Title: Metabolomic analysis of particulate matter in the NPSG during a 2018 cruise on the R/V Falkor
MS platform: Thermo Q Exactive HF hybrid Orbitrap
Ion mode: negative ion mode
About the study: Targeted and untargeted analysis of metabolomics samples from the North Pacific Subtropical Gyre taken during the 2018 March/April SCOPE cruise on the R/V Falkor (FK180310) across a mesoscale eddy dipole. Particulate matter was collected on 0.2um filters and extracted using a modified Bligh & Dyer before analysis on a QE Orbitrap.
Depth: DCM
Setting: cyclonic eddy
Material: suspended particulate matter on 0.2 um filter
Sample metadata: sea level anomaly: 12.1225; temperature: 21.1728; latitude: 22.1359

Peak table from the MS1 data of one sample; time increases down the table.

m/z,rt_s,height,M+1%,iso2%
110.035,680,3.1e5,-,-
150.066,680,2.4e5,-,-
158.008,680,2.0e5,-,-
99.019,680,1.3e5,-,-
116.927,680,9.3e4,-,-
90.009,680,8.8e4,-,-
245.103,681,1.4e5,-,-
227.366,682,2.0e5,-,-
157.086,684,1.0e5,-,-
61.009,685,1.7e5,-,-
256.947,686,1.1e5,-,-
150.959,686,9.1e4,-,-
60.870,687,4.6e5,-,-
177.040,687,3.3e5,-,-
60.974,687,1.9e5,-,-
231.087,688,1.5e5,-,-
172.062,688,8.2e4,-,-
125.035,688,1.3e5,-,-
87.019,688,1.1e5,-,-
155.070,688,1.1e5,-,-
273.099,688,1.0e5,-,-
333.156,689,1.2e5,-,-
72.008,689,1.0e5,-,-
77.053,690,2.3e5,-,-
237.125,690,1.1e5,-,-
93.033,691,2.8e5,-,-
351.041,691,1.3e5,-,-
123.901,692,4.3e5,-,-
172.976,692,2.1e5,-,-
271.119,692,9.8e4,-,-
73.028,693,4.4e5,-,-
227.368,693,1.5e5,-,-
174.941,694,1.3e5,-,-
221.067,694,9.4e4,-,-
190.974,696,3.6e5,-,-
243.124,696,1.6e5,-,-
191.975,696,1.5e5,-,-
201.113,696,1.3e5,-,-
113.060,697,1.1e5,-,-
157.086,697,1.0e5,-,-
136.076,697,1.0e5,-,-
171.015,698,2.9e5,-,-
60.957,698,2.7e5,-,-
116.933,699,1.6e5,-,-
83.049,699,1.3e5,-,-
180.957,699,9.6e4,-,-
111.044,699,8.4e4,-,-
130.040,699,4.7e5,-,-
118.040,699,4.5e5,-,-
61.008,699,1.5e5,-,-
135.055,699,1.1e5,-,-
160.051,699,1.1e5,-,-
116.019,700,9.6e4,-,-
131.035,702,4.9e5,-,-
136.051,702,4.5e5,-,-
123.901,702,4.5e5,-,-
122.035,702,4.1e5,-,-
120.056,702,3.9e5,-,-
123.055,702,3.7e5,-,-
107.024,702,3.1e5,-,-
147.067,702,2.8e5,-,-
108.019,702,2.1e5,-,-
93.008,702,2.0e5,-,-
187.061,702,1.8e5,-,-
213.089,702,9.9e4,-,-
157.051,703,3.7e5,-,-
121.040,703,1.6e5,-,-
100.039,703,1.1e5,-,-
90.009,704,2.6e5,-,-
111.055,704,1.9e5,-,-
94.913,704,1.8e5,-,-
137.035,704,1.3e5,-,-
145.013,705,1.4e5,-,-
128.034,705,1.2e5,-,-
158.008,706,1.7e5,-,-
155.071,706,9.1e4,-,-
148.032,708,1.3e5,-,-
138.019,709,8.5e4,-,-
217.108,709,1.4e5,-,-
233.103,710,1.1e5,-,-
66.009,711,2.8e5,-,-
96.911,711,2.1e5,-,-
60.016,711,1.2e5,-,-
117.055,711,9.9e4,-,-
339.905,712,3.6e5,-,-
61.009,712,1.6e5,-,-
61.010,712,1.3e5,-,-
147.067,713,1.7e5,-,-
60.975,713,1.6e5,-,-
93.008,713,1.6e5,-,-
157.086,713,1.2e5,-,-
83.049,713,1.1e5,-,-
133.040,713,1.1e5,-,-
237.124,713,9.7e4,-,-
72.008,714,1.0e5,-,-
150.959,714,8.5e4,-,-
60.870,715,5.7e5,-,-
94.963,716,1.1e5,-,-
115.003,716,1.0e5,-,-
154.947,716,8.6e4,-,-
213.089,716,7.8e4,-,-
108.019,717,1.3e5,-,-
227.363,718,1.7e5,-,-
61.004,718,1.7e5,-,-
198.956,719,1.1e5,-,-
111.044,719,9.8e4,-,-
60.974,720,1.3e5,-,-
185.154,720,9.9e4,-,-
173.009,721,2.9e5,-,-
64.000,721,1.3e5,-,-
61.009,722,1.5e5,-,-
245.103,722,1.3e5,-,-
237.124,723,1.1e5,-,-
134.035,724,4.4e5,-,-
173.082,724,1.9e5,-,-
116.019,724,8.1e4,-,-
92.024,725,4.4e5,-,-
65.013,725,4.4e5,-,-
136.051,725,4.3e5,-,-
122.035,725,4.0e5,-,-
82.029,725,3.9e5,-,-
150.066,725,3.4e5,-,-
82.040,725,3.0e5,-,-
95.024,725,2.7e5,-,-
65.997,725,2.7e5,-,-
124.051,725,2.5e5,-,-
110.035,725,2.4e5,-,-
114.019,725,1.7e5,-,-
125.035,725,1.6e5,-,-
137.035,725,1.3e5,-,-
136.076,725,1.2e5,-,-
96.008,725,1.0e5,-,-
150.959,725,9.3e4,-,-
148.961,726,6.4e5,-,-
165.019,726,4.3e5,-,-
155.071,726,1.1e5,-,-
219.087,727,1.5e5,-,-
120.056,728,6.7e5,-,-
105.045,728,6.5e5,-,-
118.040,728,6.2e5,-,-
121.051,728,6.0e5,-,-
133.051,728,5.3e5,-,-
171.067,728,5.2e5,-,-
163.062,728,5.2e5,-,-
148.051,728,5.0e5,-,-
175.062,728,4.2e5,-,-
159.066,728,4.1e5,-,-
187.062,728,2.8e5,-,-
172.062,728,2.7e5,-,-
273.135,728,9.2e4,-,-
346.872,729,5.5e5,-,-
156.942,729,4.7e5,-,-
113.060,729,1.1e5,-,-
560.876,730,1.9e5,-,-
60.974,730,1.7e5,-,-
273.099,730,1.3e5,-,-
84.008,731,1.9e5,-,-
61.005,732,1.6e5,-,-
272.925,734,1.0e5,-,-
111.044,737,1.1e5,-,-
60.957,738,2.1e5,-,-
273.135,740,1.1e5,-,-
72.008,740,1.1e5,-,-
133.013,741,3.5e5,-,-
60.974,741,1.7e5,-,-
100.039,741,1.3e5,-,-
155.071,741,1.0e5,-,-
177.040,741,9.6e4,-,-
61.009,741,1.9e5,-,-
180.957,741,1.1e5,-,-
60.870,743,5.5e5,-,-
61.002,743,4.4e5,-,-
116.019,743,9.6e4,-,-
136.076,744,1.4e5,-,-
243.124,745,1.6e5,-,-
163.062,746,5.2e5,-,-
121.051,746,5.0e5,-,-
162.066,746,2.5e5,-,-
90.009,746,2.4e5,-,-
198.078,746,2.0e5,-,-
149.046,746,1.9e5,-,-
60.974,746,1.7e5,-,-
137.035,746,1.5e5,-,-
217.108,746,1.4e5,-,-
94.963,746,1.2e5,-,-
128.034,746,1.2e5,-,-
168.004,747,8.2e4,-,-
65.013,749,6.0e5,-,-
68.013,749,5.4e5,-,-
131.035,749,5.3e5,-,-
136.051,749,5.0e5,-,-
66.009,749,4.3e5,-,-
157.051,749,4.0e5,-,-
133.051,749,3.9e5,-,-
150.066,749,3.4e5,-,-
65.997,749,3.3e5,-,-
186.078,749,3.0e5,-,-
95.024,749,3.0e5,-,-
108.019,749,2.6e5,-,-
110.035,749,2.5e5,-,-
124.051,749,2.4e5,-,-
111.055,749,2.4e5,-,-
187.062,749,2.2e5,-,-
121.040,749,1.8e5,-,-
146.072,749,1.8e5,-,-
93.008,749,1.7e5,-,-
111.019,749,1.7e5,-,-
173.082,749,1.5e5,-,-
114.019,749,1.4e5,-,-
113.035,749,1.1e5,-,-
144.056,749,1.0e5,-,-
183.067,749,9.1e4,-,-
227.363,750,1.9e5,-,-
273.098,751,1.4e5,-,-
157.086,751,1.2e5,-,-
235.119,751,9.3e4,-,-
272.924,751,2.1e5,-,-
238.949,751,1.7e5,-,-
149.994,752,1.4e5,-,-
198.955,752,1.3e5,-,-
185.154,752,1.3e5,-,-
149.962,752,1.1e5,-,-
61.010,753,1.3e5,-,-
245.103,753,9.5e4,-,-
214.071,756,3.4e5,-,-
150.958,756,1.0e5,-,-
60.957,757,2.7e5,-,-
333.156,757,1.4e5,-,-
64.000,757,1.2e5,-,-
116.927,757,9.3e4,-,-
135.944,758,1.2e5,-,-
173.008,758,9.9e4,-,-
116.019,759,8.4e4,-,-
233.103,760,1.2e5,-,-
136.051,761,3.8e5,-,-
81.045,761,3.4e5,-,-
159.066,761,2.9e5,-,-
107.024,761,2.8e5,-,-
256.947,761,1.6e5,-,-
198.078,761,1.3e5,-,-
146.035,761,1.3e5,-,-
65.013,762,5.7e5,-,-
92.024,762,5.2e5,-,-
148.051,762,5.1e5,-,-
131.035,762,4.7e5,-,-
134.035,762,4.5e5,-,-
163.062,762,4.2e5,-,-
171.067,762,4.2e5,-,-
122.035,762,4.2e5,-,-
120.056,762,4.2e5,-,-
82.040,762,4.0e5,-,-
157.051,762,3.8e5,-,-
105.045,762,3.8e5,-,-
121.051,762,3.8e5,-,-
118.040,762,3.5e5,-,-
130.040,762,3.4e5,-,-
95.024,762,3.4e5,-,-
110.035,762,3.1e5,-,-
96.911,762,2.4e5,-,-
94.913,762,2.1e5,-,-
227.368,762,2.1e5,-,-
116.024,762,1.4e5,-,-
144.056,762,1.2e5,-,-
173.082,762,1.2e5,-,-
60.870,763,6.8e5,-,-
150.959,763,1.1e5,-,-
72.008,763,9.9e4,-,-
61.004,765,1.9e5,-,-
198.956,765,8.7e4,-,-
231.087,766,1.5e5,-,-
101.035,767,1.7e5,-,-
83.049,768,1.1e5,-,-
226.054,768,8.3e4,-,-
149.008,768,8.1e4,-,-
111.055,769,1.5e5,-,-
237.124,769,1.2e5,-,-
217.108,769,9.4e4,-,-
145.983,770,6.3e5,-,-
206.950,770,5.2e5,-,-
222.915,770,5.1e5,-,-
132.867,770,4.8e5,-,-
114.985,770,1.5e5,-,-
72.008,770,1.3e5,-,-
238.949,772,1.5e5,-,-
201.113,772,8.7e4,-,-
346.872,773,6.0e5,-,-
123.901,773,5.8e5,-,-
348.870,773,4.3e5,-,-
125.899,773,3.0e5,-,-
93.008,773,1.8e5,-,-
82.953,773,1.4e5,-,-
64.000,774,1.5e5,-,-
103.039,774,1.4e5,-,-
113.060,774,8.8e4,-,-
60.975,776,1.7e5,-,-
165.018,776,1.0e5,-,-
128.034,777,1.1e5,-,-
176.932,779,2.9e5,-,-
149.008,779,1.7e5,-,-
68.013,782,6.5e5,-,-
65.013,782,6.1e5,-,-
92.024,782,4.9e5,-,-
82.040,782,4.4e5,-,-
82.029,782,4.3e5,-,-
107.024,782,3.5e5,-,-
110.035,782,3.0e5,-,-
164.934,782,2.5e5,-,-
130.040,783,6.8e5,-,-
118.040,783,6.7e5,-,-
120.056,783,5.4e5,-,-
105.045,783,3.5e5,-,-
123.055,783,2.7e5,-,-
175.061,783,2.5e5,-,-
60.869,785,6.9e5,-,-
227.368,785,2.8e5,-,-
316.871,785,5.5e5,-,-
103.998,785,4.5e5,-,-
91.021,785,2.5e5,-,-
254.894,786,2.1e5,-,-
627.791,787,3.2e5,-,-
96.889,789,3.9e5,-,-
436.811,790,6.9e5,-,-
218.914,790,6.5e5,-,-
217.908,790,4.7e5,-,-
61.017,791,6.4e5,-,-
60.869,792,6.0e5,-,-
96.993,792,3.3e5,-,-
227.364,793,5.5e5,-,-
115.075,793,4.1e5,-,-
625.794,794,6.5e5,-,-
642.821,794,4.9e5,-,-
735.846,794,4.9e5,-,-
757.815,794,3.9e5,-,-
115.039,794,3.5e5,-,-
428.809,794,6.7e5,-,-
95.983,794,6.0e5,-,-
294.891,794,5.8e5,-,-
534.766,794,4.2e5,-,-
198.919,795,5.8e5,-,-
262.903,795,2.8e5,-,-
97.965,796,3.5e5,-,-
60.947,796,3.3e5,-,-
61.036,796,2.6e5,-,-
80.964,797,6.4e5,-,-
96.870,797,6.1e5,-,-
97.029,797,5.6e5,-,-
97.047,797,4.7e5,-,-
548.747,797,4.0e5,-,-
161.081,797,3.0e5,-,-
100.959,798,6.1e5,-,-
111.946,798,5.4e5,-,-
100.954,798,4.0e5,-,-
198.927,799,4.2e5,-,-
178.912,799,3.2e5,-,-
526.777,799,3.2e5,-,-
199.170,799,2.8e5,-,-
60.870,800,5.5e5,-,-
527.826,800,5.0e5,-,-
96.888,802,4.5e5,-,-
93.033,802,2.9e5,-,-
194.877,803,2.4e5,-,-
173.045,803,2.2e5,-,-
757.815,803,2.1e5,-,-
436.811,805,3.2e5,-,-
60.869,809,6.1e5,-,-
115.039,809,3.8e5,-,-
548.746,809,2.6e5,-,-
157.123,809,2.5e5,-,-
227.368,810,3.8e5,-,-
85.028,812,2.4e5,-,-
157.051,813,5.3e5,-,-
136.051,813,4.3e5,-,-
118.040,813,4.1e5,-,-
159.066,813,3.6e5,-,-
123.055,813,2.6e5,-,-
131.035,814,5.5e5,-,-
130.040,814,5.2e5,-,-
148.051,814,5.0e5,-,-
171.067,814,4.7e5,-,-
92.024,814,3.9e5,-,-
90.009,814,3.8e5,-,-
336.834,814,2.6e5,-,-
133.051,814,2.5e5,-,-
154.905,814,4.2e5,-,-
68.013,814,3.2e5,-,-
434.800,814,2.4e5,-,-
95.979,814,2.0e5,-,-
129.091,816,1.6e5,-,-
143.070,817,2.5e5,-,-
117.018,819,3.0e5,-,-
93.033,819,2.8e5,-,-
203.092,819,1.4e5,-,-
103.998,820,4.8e5,-,-
60.957,820,3.0e5,-,-
73.028,820,2.6e5,-,-
256.877,820,2.1e5,-,-
96.714,821,5.2e5,-,-
164.934,821,3.5e5,-,-
254.894,821,2.2e5,-,-
272.855,821,1.9e5,-,-
